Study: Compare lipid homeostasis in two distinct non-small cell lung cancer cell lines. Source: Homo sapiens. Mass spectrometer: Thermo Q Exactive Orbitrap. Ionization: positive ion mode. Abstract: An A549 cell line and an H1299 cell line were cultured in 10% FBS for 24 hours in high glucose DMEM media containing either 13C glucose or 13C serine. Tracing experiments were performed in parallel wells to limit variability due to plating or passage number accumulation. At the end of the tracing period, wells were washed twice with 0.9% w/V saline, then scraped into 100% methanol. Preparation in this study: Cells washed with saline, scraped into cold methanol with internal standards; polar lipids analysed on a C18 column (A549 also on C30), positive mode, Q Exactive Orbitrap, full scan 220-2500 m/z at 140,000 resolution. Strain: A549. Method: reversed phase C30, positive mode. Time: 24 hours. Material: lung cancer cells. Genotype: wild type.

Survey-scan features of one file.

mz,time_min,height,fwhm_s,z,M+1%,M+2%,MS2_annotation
790.5959,17.43,6.2e6,8,-,-,-,
782.5691,17.44,4.6e7,8,1,50,-,
797.6190,17.46,6.7e6,8,1,41,47,
722.5122,17.47,7.4e6,6,1,39,19,C41H73NO7P+
725.5225,17.47,2.9e6,7,1,43,23,
818.6177,17.47,1.4e6,9,-,-,-,
808.5847,17.49,2.9e7,10,1,55,25,
811.5947,17.49,2.2e7,10,1,47,24,
748.5267,17.49,1.8e6,8,1,48,19,
821.6275,17.50,2.0e6,11,1,51,63,
819.6211,17.50,1.6e6,12,1,81,-,
732.5538,17.57,1.0e8,19,1,48,15,
742.5870,17.57,2.0e7,20,-,-,-,
740.5802,17.57,1.7e7,20,-,-,-,
744.5935,17.57,1.7e7,20,-,-,-,
738.5735,17.57,1.4e7,20,-,-,-,
749.6100,17.57,8.3e6,20,1,54,67,
753.6236,17.57,5.1e6,19,1,61,79,
757.6366,17.57,2.8e6,18,-,-,-,
759.6425,17.57,1.7e6,16,1,41,-,
999.8697,17.57,1.5e6,10,1,73,22,
758.5692,17.58,6.0e7,24,1,49,20,PC 34:2; C42H80NO8P [M+H]+
761.5790,17.58,5.1e7,25,1,45,21,
769.6056,17.58,1.2e7,17,1,74,93,
740.5239,17.58,7.5e6,7,1,45,19,
743.5352,17.58,5.6e6,7,1,41,-,
753.5683,17.58,1.6e6,6,1,55,83,
751.5617,17.60,1.6e6,6,-,-,-,
749.5539,17.60,1.4e6,6,-,-,-,
767.5991,17.61,9.8e6,17,-,-,-,
768.6027,17.61,8.9e6,16,-,-,-,
773.6191,17.61,7.8e6,16,1,43,45,
765.5925,17.61,7.0e6,17,-,-,-,
719.6390,17.61,2.0e6,12,1,52,88,
705.5902,17.62,5.2e7,12,1,43,13,SM 34:0;O2; C39H81N2O6P [M+H]+
766.5954,17.62,7.4e6,16,-,-,-,
713.6169,17.62,4.4e6,12,1,56,101,
711.6102,17.62,3.4e6,12,1,54,-,
709.6029,17.62,2.5e6,10,1,44,-,
717.6311,17.62,2.4e6,8,1,42,-,
723.6508,17.62,1.7e6,11,1,51,80,
640.5782,17.64,1.5e6,9,1,65,80,
904.5900,17.65,2.8e6,8,1,45,35,
887.5647,17.67,2.9e6,8,1,57,-,
907.6006,17.67,2.6e6,8,1,52,46,
890.5745,17.67,2.5e6,8,1,62,51,
638.5716,17.67,1.5e6,8,-,-,-,
639.5764,17.67,1.4e6,10,-,-,-,
766.5383,17.68,1.9e7,8,1,45,21,C43H77NO8P+
769.5486,17.68,1.2e7,9,1,45,24,
627.5345,17.68,1.1e7,8,1,46,27,
630.5446,17.68,9.7e6,8,1,48,-,
632.5512,17.68,3.6e6,8,1,48,28,
513.5368,17.68,2.5e6,6,1,29,-,
531.5473,17.68,1.6e6,6,1,48,-,
637.5681,17.68,1.4e6,8,-,-,-,
761.6936,17.69,1.6e6,31,-,-,-,
784.5847,17.71,2.9e7,13,-,-,-,
787.5947,17.71,2.8e7,13,1,48,-,
699.6399,17.71,5.6e6,10,1,45,-,
790.5731,17.71,3.5e6,9,1,41,-,PC O-38:7; C46H80NO7P [M+H]+
703.5767,17.73,8.7e6,3,1,38,-,
760.6917,17.73,4.1e6,31,-,-,-,
732.6610,17.73,2.5e6,28,1,56,-,
774.7065,17.73,2.0e6,31,-,-,-,
679.6713,17.73,1.8e6,9,1,58,-,
708.6025,17.73,1.7e6,12,-,-,-,
762.6713,17.73,1.6e6,16,1,48,-,
789.6013,17.75,8.2e6,12,-,-,-,
369.3514,17.75,4.1e6,4,1,20,-,
719.5329,17.75,3.5e6,8,-,-,-,
845.6376,17.75,2.5e6,7,1,76,101,
690.5067,17.75,2.0e6,8,1,52,-,
843.6311,17.75,1.8e6,7,1,76,-,
780.5510,17.75,1.4e6,5,1,59,-,
717.5894,17.76,7.2e6,6,1,42,17,
837.6105,17.76,7.1e6,9,1,60,83,
716.5228,17.76,6.9e6,7,1,43,18,
834.6008,17.76,5.6e6,9,1,59,55,C48H85NO8P+
849.6505,17.76,2.1e6,8,1,57,64,
799.5952,17.76,2.0e6,7,1,46,32,
727.5774,17.76,1.7e6,7,-,-,-,
796.5843,17.76,1.6e6,7,1,48,29,
964.9093,17.76,1.6e6,18,1,39,-,
540.3320,17.76,1.5e6,10,1,35,-,
720.5544,17.78,1.2e7,6,1,41,15,PC 31:0; C39H78NO8P [M+H]+
723.5639,17.78,6.1e6,6,1,44,19,
742.5380,17.78,5.7e6,7,-,-,-,
745.5482,17.78,4.8e6,7,-,-,-,
981.8592,17.78,3.1e6,16,1,64,-,
731.5935,17.78,2.9e6,6,-,-,-,
730.5902,17.78,2.5e6,5,-,-,-,
728.5820,17.78,2.3e6,7,-,-,-,
821.6287,17.78,2.2e6,9,1,56,78,
733.5959,17.78,2.1e6,7,1,59,71,
819.6229,17.78,1.9e6,8,1,71,-,
726.5763,17.78,1.5e6,7,-,-,-,
1028.9329,17.79,4.6e6,27,-,-,-,
863.6264,17.79,2.0e6,7,1,56,81,
690.5430,17.80,2.9e6,7,1,45,-,
